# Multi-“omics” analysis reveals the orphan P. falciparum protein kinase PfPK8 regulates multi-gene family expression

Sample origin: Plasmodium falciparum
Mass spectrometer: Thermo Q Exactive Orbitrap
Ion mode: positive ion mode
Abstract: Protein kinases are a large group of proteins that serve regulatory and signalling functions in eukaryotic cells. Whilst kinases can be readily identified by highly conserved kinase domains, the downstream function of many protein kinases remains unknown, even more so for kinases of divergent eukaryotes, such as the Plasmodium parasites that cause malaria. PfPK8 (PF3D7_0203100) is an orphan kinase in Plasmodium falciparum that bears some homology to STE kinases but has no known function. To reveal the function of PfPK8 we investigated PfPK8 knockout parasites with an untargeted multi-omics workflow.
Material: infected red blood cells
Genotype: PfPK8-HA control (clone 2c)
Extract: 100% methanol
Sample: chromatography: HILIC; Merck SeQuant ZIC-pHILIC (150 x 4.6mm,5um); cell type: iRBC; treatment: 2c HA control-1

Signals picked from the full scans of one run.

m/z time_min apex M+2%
128.940 26.11 7.1e5 -
307.896 26.11 2.6e5 -
168.926 26.11 2.4e5 -
382.876 26.13 3.0e5 -
453.892 26.13 1.9e5 -
843.805 26.13 1.7e5 -
507.376 26.13 1.5e5 -
1041.766 26.13 1.4e5 -
360.893 26.14 4.2e5 -
633.349 26.14 2.9e5 -
486.838 26.16 1.3e6 -
403.886 26.16 3.7e5 -
128.992 26.16 2.5e5 -
234.893 26.18 3.8e5 -
675.341 26.18 3.8e5 -
843.305 26.18 3.0e5 -
664.349 26.18 3.0e5 -
885.294 26.18 2.5e5 -
591.358 26.18 2.4e5 -
907.778 26.18 2.1e5 -
1012.739 26.18 1.9e5 -
404.887 26.18 1.8e5 -
854.295 26.18 1.8e5 -
88.979 26.18 1.7e5 -
488.838 26.18 1.3e5 -
980.269 26.18 1.2e5 -
946.795 26.20 8.8e5 -
539.847 26.20 5.4e5 -
106.971 26.20 4.6e5 -
665.819 26.20 4.3e5 -
128.937 26.20 4.3e5 -
979.767 26.20 4.1e5 -
717.331 26.20 3.2e5 -
1105.740 26.20 2.8e5 -
298.922 26.20 2.8e5 -
748.331 26.20 2.4e5 -
969.277 26.20 2.3e5 -
1147.728 26.20 1.8e5 -
697.322 26.20 1.6e5 -
625.796 26.20 1.5e5 -
826.740 26.20 1.4e5 -
168.922 26.20 1.3e5 -
613.840 26.20 1.2e5 -
621.857 26.21 1.4e6 -
643.838 26.21 1.2e6 -
601.847 26.21 1.2e6 -
862.812 26.21 1.1e6 -
727.821 26.21 1.0e6 -
537.874 26.21 9.6e5 -
658.774 26.21 9.3e5 -
506.874 26.21 9.2e5 -
1052.760 26.21 9.2e5 14
1030.777 26.21 8.6e5 -
789.821 26.21 8.1e5 -
1136.742 26.21 7.9e5 -
853.794 26.21 7.0e5 -
1114.760 26.21 5.1e5 -
581.838 26.21 4.9e5 -
623.829 26.21 4.3e5 -
435.854 26.21 3.9e5 -
234.077 26.21 3.6e5 -
398.885 26.21 3.3e5 -
707.811 26.21 3.3e5 -
686.331 26.21 2.9e5 -
706.341 26.21 2.6e5 -
917.767 26.21 2.5e5 -
602.349 26.21 2.4e5 -
999.774 26.21 2.4e5 -
875.778 26.21 2.4e5 -
447.348 26.21 2.3e5 -
561.828 26.21 2.3e5 -
550.871 26.21 2.0e5 -
874.304 26.21 1.9e5 -
571.349 26.21 1.7e5 -
812.804 26.21 1.6e5 -
1053.258 26.21 1.6e5 -
509.850 26.21 1.5e5 -
98.310 26.21 1.4e5 -
655.330 26.21 1.4e5 -
1001.748 26.21 1.4e5 -
568.874 26.21 1.3e5 -
1083.756 26.21 1.2e5 -
624.330 26.21 1.2e5 -
579.865 26.23 1.3e6 -
822.794 26.23 1.2e6 -
676.811 26.23 1.1e6 -
842.803 26.23 1.1e6 -
530.828 26.23 1.0e6 -
614.811 26.23 8.8e5 -
517.865 26.23 8.1e5 -
895.786 26.23 6.3e5 -
528.855 26.23 6.2e5 -
760.793 26.23 5.5e5 -
937.777 26.23 5.3e5 -
497.856 26.23 5.1e5 -
780.799 26.23 4.1e5 -
864.784 26.23 3.9e5 -
236.922 26.23 3.6e5 -
782.775 26.23 3.5e5 -
1158.723 26.23 3.2e5 -
